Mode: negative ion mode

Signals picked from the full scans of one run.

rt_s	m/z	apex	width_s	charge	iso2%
1011	496.320	4.4e1	5	-	-
1011	1036.749	4.4e1	5	-	-
1011	1051.749	4.2e1	8	-	-
1011	947.695	3.8e1	11	-	-
1011	113.926	3.8e1	24	-	-
1011	952.680	3.1e1	3	-	-
1011	799.595	3.1e1	6	-	-
1011	1107.814	2.5e1	4	-	-
1011	994.743	2.5e1	15	-	-
1011	1041.737	2.3e1	4	-	-
1011	492.117	2.3e1	3	-	-
1011	1179.832	2.3e1	5	-	-
1011	1048.764	1.9e1	4	-	-
1011	1005.733	5.1e1	10	-	-
1011	945.673	4.9e1	4	-	-
1011	574.438	4.5e1	10	-	-
1011	832.597	4.3e1	5	1	-
1011	627.437	3.2e1	5	-	-
1011	912.688	2.8e1	4	-	-
1011	956.685	2.3e1	5	-	-
1011	1031.701	1.6e1	4	-	-
1012	872.661	5.6e1	5	-	-
1012	993.702	4.9e1	5	-	-
1012	846.607	4.4e1	6	-	-
1012	897.646	3.4e1	12	-	-
1012	922.651	2.9e1	5	-	-
1012	264.169	2.2e1	10	-	-
1012	137.890	1.9e1	6	-	-
1012	479.333	5.4e1	5	-	-
1012	117.926	4.2e1	6	-	-
1012	958.731	4.2e1	4	-	-
1012	941.694	3.4e1	5	-	-
1012	325.183	3.0e1	7	-	-
1012	924.668	2.8e1	5	-	-
1012	793.611	2.4e1	6	-	-
1012	989.722	2.1e1	9	-	-
1012	777.639	1.7e1	3	-	-
1013	884.667	4.6e1	4	-	-
1013	946.688	3.4e1	4	-	-
1013	1093.781	3.1e1	16	-	-
